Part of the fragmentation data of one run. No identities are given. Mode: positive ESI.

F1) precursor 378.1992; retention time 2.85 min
86.0910/19|120.0791/19|157.0551/23|173.1222/31|175.0747/34|183.1547/21|184.1081/33|212.1026/100|214.1245/23|229.1552/87|244.1134/38|261.1531/22|263.1333/19|265.1325/21|300.1561/29|309.1430/21|316.1618/25|354.1894/24

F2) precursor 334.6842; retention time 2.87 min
98.0257/18|167.0826/39|184.1077/19|194.0998/13|196.0814/17|201.1230/100|202.0997/13|202.1248/19|209.1260/25|212.1068/60|229.1237/38|229.1560/67|230.1620/30|232.0613/15|239.1344/29|249.1583/25|309.1299/13|315.1791/17

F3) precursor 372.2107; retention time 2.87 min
116.0786/74|159.1185/48|168.1143/83|183.1425/62|190.0742/56|213.0797/72|214.1336/53|217.1407/40|230.1088/78|244.1369/44|256.0028/43|278.1539/100|278.2010/73|287.1819/48|311.1807/68|319.1023/53|335.6983/69|370.2028/44

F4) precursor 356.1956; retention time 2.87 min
94.0726/8|102.0500/11|120.0657/19|148.0663/13|181.0883/12|201.1203/4|205.0679/13|244.1281/10|253.0534/13|258.1388/15|264.1799/17|266.1021/4|269.1938/16|270.1118/15|298.9952/4|322.1332/19|356.1909/100

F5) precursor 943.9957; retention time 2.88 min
319.9367/14|341.2341/12|410.1675/12|478.1353/15|530.2760/14|665.3257/13|686.2971/17|712.1407/12|753.1742/14|781.2684/17|785.3252/11|804.1971/17|819.4489/12|828.7141/16|874.2198/14|897.2620/11|940.1816/13|943.9996/100

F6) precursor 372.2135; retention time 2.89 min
90.0530/19|110.0721/19|116.0657/37|120.0767/26|157.1048/22|213.0772/18|214.1262/54|220.0546/18|230.1134/81|244.1261/33|247.9301/18|278.1536/29|286.1737/100|311.1822/42|313.1932/25|315.1515/18|334.6884/28|370.2104/19

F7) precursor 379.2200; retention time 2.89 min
101.0699/37|169.1091/65|173.1312/49|175.0651/33|187.1040/31|212.1039/50|214.1395/38|217.1384/42|226.1176/41|229.1221/39|230.1109/32|232.1248/34|269.1223/34|278.1515/41|300.1948/32|311.1841/100|312.1684/33|335.1573/47

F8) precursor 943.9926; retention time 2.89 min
209.0867/9|310.0359/11|326.9854/7|357.1035/10|391.1606/9|410.2458/9|444.0808/8|451.1252/9|458.1769/8|490.7424/10|523.1528/9|540.2120/9|674.0932/11|677.3883/8|788.4255/8|831.3408/9|878.3300/9|943.9888/100

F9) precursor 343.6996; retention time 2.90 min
112.0813/4|155.0777/4|157.0845/3|170.1135/4|172.1107/3|183.1452/8|186.1359/6|197.1017/6|214.1284/20|217.1319/7|229.1538/100|230.1591/10|233.1051/3|240.0073/3|274.1572/4|295.1913/7|311.1912/5|342.1888/3

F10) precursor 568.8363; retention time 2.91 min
129.1012/1|200.1761/2|213.0866/6|226.1164/16|227.1130/3|228.1679/3|229.1717/1|230.1124/100|231.1147/11|243.1400/2|322.1754/2|329.1795/4|339.1996/5|371.1918/2|440.2380/2|468.2433/9|469.2580/3|553.3295/2

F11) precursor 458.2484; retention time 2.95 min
115.0885/26|116.0662/54|148.0366/26|164.0589/34|178.1342/32|197.1062/34|217.1429/33|226.1175/26|227.1256/28|230.1538/31|232.1259/35|245.1148/27|247.1293/41|311.1322/37|356.0825/29|360.1973/32|430.2571/30|458.2501/100

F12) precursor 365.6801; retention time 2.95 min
147.0810/8|148.1198/8|167.0824/54|215.0811/30|217.1341/23|218.1318/6|227.1458/11|229.1166/7|229.1534/12|243.0758/12|244.0746/8|244.1638/100|245.1356/7|302.1169/7|324.1596/7|337.2001/7|341.2117/8|361.2082/8

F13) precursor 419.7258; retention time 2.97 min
155.0783/3|172.1090/2|183.1460/8|213.0844/5|217.0920/2|217.1356/8|230.1121/100|231.1163/15|232.1152/2|240.1600/2|245.1267/6|252.1360/4|253.1312/1|337.2182/9|365.2179/17|366.2158/4|399.1980/5|401.2045/2

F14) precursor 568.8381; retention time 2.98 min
129.1026/2|133.0579/1|197.1265/2|198.1246/2|209.0927/1|213.0843/3|226.1178/11|227.1247/1|228.1698/5|230.1116/100|231.1155/10|243.1326/2|329.1790/6|339.1994/6|451.2147/1|468.2447/6|469.2532/2|568.8348/2

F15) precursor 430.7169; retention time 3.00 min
116.0689/17|171.1501/14|199.0569/12|199.1802/12|215.1467/20|216.1240/56|217.1313/100|218.1401/32|230.1233/13|243.1306/11|244.1688/14|245.1246/39|246.1282/22|269.1177/12|338.0589/13|359.2167/36|386.1353/14|430.7121/51

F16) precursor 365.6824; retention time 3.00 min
167.0836/31|171.1274/22|174.0425/21|176.0879/24|211.1445/26|215.0855/21|219.1203/23|221.1041/20|229.1518/100|230.1564/32|243.0831/21|244.1618/57|245.1784/22|246.1204/19|254.0765/19|254.1633/19|289.0341/23|362.1745/20

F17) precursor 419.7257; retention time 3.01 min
88.1003/2|155.0802/3|183.1474/8|213.0849/7|217.1322/15|230.1126/100|231.1170/8|245.1262/5|246.1334/5|252.1402/5|302.1543/3|334.6897/3|337.2205/12|338.2279/3|343.1802/2|365.2165/13|366.2219/4|399.2000/7

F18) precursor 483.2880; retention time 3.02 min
104.0490/5|156.1414/5|169.1323/7|183.1454/10|195.1157/9|211.1438/13|212.1422/7|215.1378/100|216.1401/6|272.1492/4|308.1913/10|312.1869/7|316.1800/10|391.2266/5|391.2496/5|409.2410/5|421.2839/5|474.2828/8

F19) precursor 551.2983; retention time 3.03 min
164.0682/11|183.1505/20|186.1206/17|187.1501/12|200.1371/100|201.1464/12|215.1386/40|228.1329/92|229.1335/25|250.1054/12|250.1259/13|251.1465/12|294.1296/17|326.2006/50|437.7369/15|438.2349/24|439.2470/12|540.0198/11

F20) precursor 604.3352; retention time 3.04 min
147.0740/22|173.1228/34|226.1159/65|243.0808/17|248.1259/78|267.1037/18|301.1404/23|308.1867/21|323.1857/26|340.1591/24|341.1642/46|382.2399/16|400.2300/19|453.2368/35|458.2538/26|555.3101/100|556.3165/34|557.2953/24

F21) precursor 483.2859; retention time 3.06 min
126.0577/6|169.1271/7|171.1147/6|183.1477/12|211.1385/16|215.1392/100|216.1402/14|217.0775/6|226.1232/7|247.0277/7|281.1484/7|308.1949/8|311.2050/9|312.1865/17|316.1875/27|317.1883/8|409.2542/10|427.2518/7

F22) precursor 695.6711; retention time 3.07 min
195.1093/14|216.0976/20|221.1041/12|235.1188/19|266.1117/11|269.0996/17|278.1552/8|285.0933/19|296.1595/21|314.1334/15|323.1701/22|331.1603/27|363.1859/16|395.2291/16|428.2093/100|429.2170/20|500.2128/11|526.2645/13

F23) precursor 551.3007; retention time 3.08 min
84.0816/6|133.9663/6|155.1174/13|200.1383/100|201.1418/6|211.1407/6|215.1362/22|216.1414/8|222.1232/7|228.1329/73|229.1517/13|250.1197/21|258.0899/6|325.1862/6|326.2166/20|422.2087/7|437.7382/28|535.2825/13

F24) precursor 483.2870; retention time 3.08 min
104.0500/5|157.1272/5|167.1215/5|183.1551/6|184.1487/7|194.0904/5|211.1529/7|212.1463/10|215.1379/100|216.1434/15|242.1538/6|308.1952/9|312.1873/9|316.1522/6|316.1902/11|317.1922/5|331.1552/6|426.2502/6

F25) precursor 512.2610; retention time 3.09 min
110.0705/32|120.0809/73|136.0723/100|147.0415/25|156.0713/26|166.0894/27|181.0994/26|198.1051/25|201.1304/32|209.0873/28|217.1347/35|229.1513/35|230.1059/46|235.1127/47|272.1564/26|292.1371/44|504.2824/49|512.2615/28

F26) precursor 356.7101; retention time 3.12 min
152.1192/3|153.0698/3|183.1225/4|183.1558/3|206.1367/3|217.1281/8|223.1150/6|229.1532/100|230.1560/18|240.1487/12|241.1543/4|270.1498/3|285.1265/3|291.1660/4|300.1688/3|320.1719/5|336.2191/3|337.2002/11

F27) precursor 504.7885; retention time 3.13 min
110.0769/7|116.0670/12|120.0829/8|169.1273/8|171.1490/9|175.1045/6|197.1235/6|208.1050/7|213.1605/6|226.1199/8|229.9888/7|230.1120/100|231.1136/14|244.1311/7|262.1559/11|291.1089/7|365.2534/6|403.0798/7

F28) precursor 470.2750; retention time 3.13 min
86.0968/10|155.0723/5|157.1042/5|180.0923/5|183.1508/5|197.1049/9|213.1070/9|217.1321/14|229.1519/100|230.1599/14|231.1524/7|279.1718/9|296.1728/5|376.2390/6|383.2619/6|393.2180/8|410.2592/8|450.2439/9

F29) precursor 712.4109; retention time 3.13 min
195.1192/4|215.1429/6|223.1171/5|229.1522/9|230.1091/4|245.1289/4|249.0874/4|269.1554/3|278.1442/3|285.1539/3|292.1784/4|320.1688/4|331.1723/3|357.1678/3|439.2535/11|516.2579/3|696.3843/4|712.4102/100

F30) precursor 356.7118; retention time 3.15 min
120.0795/7|141.1049/7|183.1487/25|197.1079/11|197.1361/9|205.1080/12|212.1512/16|217.1250/8|223.1172/9|229.1507/100|230.1565/23|231.1147/8|240.1431/41|271.1461/7|292.1807/8|300.1583/8|320.1849/8|336.2148/8

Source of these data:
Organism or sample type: Staphylococcus aureus
Instrument: maXis
Material: bacterial isolate extract
Extract: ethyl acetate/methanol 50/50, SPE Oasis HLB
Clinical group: atopic dermatitis
Study: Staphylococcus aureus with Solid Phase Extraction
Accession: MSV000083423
